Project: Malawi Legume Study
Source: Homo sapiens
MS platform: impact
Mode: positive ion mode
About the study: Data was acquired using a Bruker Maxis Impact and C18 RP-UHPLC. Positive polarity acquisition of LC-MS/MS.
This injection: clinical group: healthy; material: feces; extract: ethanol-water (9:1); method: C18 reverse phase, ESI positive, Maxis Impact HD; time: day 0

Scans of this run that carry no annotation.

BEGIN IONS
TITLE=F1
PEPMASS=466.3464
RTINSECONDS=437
97.0113 101
98.9839 188
143.1076 116
155.0080 227
177.0182 140
196.9741 96
205.1000 116
239.2344 140
294.3153 999
295.3207 482
296.8580 140
302.1190 121
312.3281 463
313.2700 280
314.2866 106
340.8325 101
412.2963 96
423.2860 193
424.2989 169
425.2934 101
449.2652 222
450.2605 135
END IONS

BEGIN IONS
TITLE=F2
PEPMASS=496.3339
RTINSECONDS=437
85.1005 64
104.1055 298
105.1118 69
124.0525 66
125.1306 50
140.0679 64
184.0762 999
185.0992 120
212.2012 53
214.8723 64
229.0483 104
311.2632 74
340.3222 80
355.3169 69
397.3643 56
438.2465 66
454.3174 90
470.8232 58
478.3419 74
492.3688 96
494.2826 66
494.3238 61
END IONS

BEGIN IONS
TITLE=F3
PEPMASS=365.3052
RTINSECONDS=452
82.9465 22
98.0577 20
107.0906 27
107.9640 46
152.0608 27
154.9406 31
184.0718 31
191.0226 26
198.9267 26
228.1985 24
275.1175 31
278.1729 21
297.0979 25
345.2295 26
363.0447 21
363.1835 20
363.2917 94
365.3083 999
END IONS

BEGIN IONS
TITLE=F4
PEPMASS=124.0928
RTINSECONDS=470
116.9699 999
END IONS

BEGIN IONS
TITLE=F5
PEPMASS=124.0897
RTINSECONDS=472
115.9657 76
116.9734 33
124.0865 999
END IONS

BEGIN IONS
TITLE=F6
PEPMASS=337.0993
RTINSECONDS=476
99.0416 551
111.1148 510
149.1304 449
181.1517 591
256.2640 510
280.0566 367
300.8170 652
308.9075 999
318.9822 428
END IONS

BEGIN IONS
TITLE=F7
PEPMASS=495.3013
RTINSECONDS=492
86.0972 75
90.9749 69
115.9650 55
155.0077 167
158.9757 86
162.9031 60
171.0134 60
184.0745 138
302.2293 58
339.2944 66
346.7896 55
355.1317 52
369.9732 72
429.1545 86
462.9787 60
475.3449 49
492.3471 49
495.3038 999
END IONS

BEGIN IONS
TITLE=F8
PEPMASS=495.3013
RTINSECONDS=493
104.1049 13
135.9240 13
140.0642 12
144.0786 15
160.9146 12
184.0764 26
184.8904 22
190.9036 12
223.1112 14
226.9614 18
231.2032 11
252.9624 13
258.0273 21
346.7904 18
362.9303 14
380.8128 24
457.0134 17
458.2882 12
464.7489 19
492.3806 26
493.2985 13
495.3011 999
END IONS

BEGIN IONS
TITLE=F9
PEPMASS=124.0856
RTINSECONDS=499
123.0870 132
123.9635 19
124.0425 43
124.0872 999
END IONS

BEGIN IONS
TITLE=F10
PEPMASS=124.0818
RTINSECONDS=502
82.0744 540
83.0609 999
101.0717 540
102.9547 540
115.9619 459
116.9760 837
END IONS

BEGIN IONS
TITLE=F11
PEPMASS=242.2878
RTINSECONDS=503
184.8915 205
242.2847 999
END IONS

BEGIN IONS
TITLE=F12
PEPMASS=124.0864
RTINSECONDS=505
83.0605 49
124.0879 999
END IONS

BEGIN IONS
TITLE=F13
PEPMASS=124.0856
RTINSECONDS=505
83.0603 16
115.9646 12
124.0867 999
END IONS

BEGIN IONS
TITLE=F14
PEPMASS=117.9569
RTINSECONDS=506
76.9315 306
94.9446 999
117.9553 247
END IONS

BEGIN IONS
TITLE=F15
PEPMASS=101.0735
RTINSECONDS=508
88.0077 103
89.0005 77
92.0069 77
101.0712 999
END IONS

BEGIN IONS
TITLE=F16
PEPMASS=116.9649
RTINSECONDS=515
74.9358 878
76.9322 999
85.0378 413
92.9455 844
102.9414 396
END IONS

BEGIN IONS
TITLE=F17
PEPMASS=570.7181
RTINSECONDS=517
131.0502 85
140.0671 68
155.0183 94
164.9153 68
184.8887 123
190.9047 71
201.0387 85
238.0484 62
268.9497 62
271.1438 68
306.9532 88
325.8361 73
344.7696 65
372.1837 109
400.7336 71
482.6538 65
504.6650 73
512.7579 82
530.4416 65
530.6904 68
568.5645 162
570.7172 999
END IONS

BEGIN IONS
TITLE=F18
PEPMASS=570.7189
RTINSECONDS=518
80.9451 71
81.0291 85
95.9019 114
101.0608 77
186.1223 74
210.9552 65
215.1481 88
233.1640 68
244.1565 80
265.9596 68
300.2957 77
302.2073 94
336.9345 71
402.7366 122
452.7191 68
467.7564 83
482.7411 80
487.4938 100
525.9137 97
547.9224 85
568.5704 111
570.7198 999
END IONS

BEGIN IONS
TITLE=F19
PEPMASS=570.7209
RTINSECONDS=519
80.9462 67
117.0907 69
178.8854 74
184.8882 155
234.0138 72
284.8216 65
291.2130 60
302.2086 57
305.1370 76
310.9271 60
325.0062 57
352.8033 131
353.7969 60
402.7206 91
432.9732 57
437.9032 57
467.3193 79
496.2418 69
544.3210 81
567.3289 93
568.5611 129
570.7146 999
END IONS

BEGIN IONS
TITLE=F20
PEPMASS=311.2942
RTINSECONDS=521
85.0630 567
85.1005 945
93.0713 891
97.1045 864
107.0855 864
111.1193 648
112.1273 486
121.0978 621
162.9064 486
164.0778 648
165.1552 540
168.0352 540
185.8820 675
247.2490 864
262.9880 513
265.2595 999
270.2719 567
294.1118 540
296.2555 675
309.1399 783
309.1821 621
309.3172 810
END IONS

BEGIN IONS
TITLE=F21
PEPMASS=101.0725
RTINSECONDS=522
83.0719 73
99.5168 140
101.0701 999
END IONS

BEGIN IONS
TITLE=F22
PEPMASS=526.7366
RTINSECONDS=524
133.0871 72
184.0657 69
184.8876 103
190.9035 999
191.8988 106
192.9015 125
208.9102 216
226.9226 81
226.9437 103
242.8551 91
249.0709 88
289.1702 72
314.2604 69
342.7753 78
345.7531 97
414.7803 128
443.3968 91
483.7653 119
523.5812 94
524.2756 85
524.3814 413
524.8228 85
END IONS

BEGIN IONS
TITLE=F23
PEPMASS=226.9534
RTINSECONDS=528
90.9764 999
108.9873 99
158.9571 267
161.9635 55
162.9670 86
179.9846 113
193.0905 75
202.9944 127
210.1790 65
211.0931 62
END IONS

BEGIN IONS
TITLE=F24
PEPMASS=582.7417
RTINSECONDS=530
107.9672 317
117.0905 999
184.8873 791
215.1451 297
234.1816 277
244.1411 396
244.1618 514
247.8294 277
248.8620 475
267.1733 287
276.9014 267
288.1068 257
302.1912 396
311.1853 445
331.2316 336
342.7149 317
344.7622 287
409.2713 257
415.2289 277
429.2791 336
449.0010 267
579.6628 435
END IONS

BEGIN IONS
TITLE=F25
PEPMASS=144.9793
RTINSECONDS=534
116.9697 25
117.9854 23
121.9662 999
131.9633 133
144.9820 168
END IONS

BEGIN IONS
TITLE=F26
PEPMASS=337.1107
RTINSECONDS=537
153.1076 333
169.0356 832
172.9661 314
200.8872 370
256.2586 407
308.9080 518
311.1889 388
335.1793 999
335.2308 573
END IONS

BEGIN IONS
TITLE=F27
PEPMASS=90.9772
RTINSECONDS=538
78.9986 208
88.0024 999
END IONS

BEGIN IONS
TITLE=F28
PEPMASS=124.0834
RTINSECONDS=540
83.0612 12
84.0624 5
107.0595 5
116.9719 8
124.0870 999
END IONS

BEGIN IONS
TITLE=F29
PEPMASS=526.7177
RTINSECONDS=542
90.9764 193
101.0663 70
132.9861 77
172.9823 72
184.8861 205
190.9020 999
192.8984 118
208.9118 267
226.9582 149
252.8839 89
284.8538 96
297.8102 72
320.8629 77
353.2106 87
385.2019 70
388.8474 89
410.7571 89
447.7317 77
483.0618 70
523.6063 91
524.3466 99
524.8313 94
END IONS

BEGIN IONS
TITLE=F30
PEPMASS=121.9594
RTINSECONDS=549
121.0686 83
121.9676 999
122.0699 52
122.0873 72
END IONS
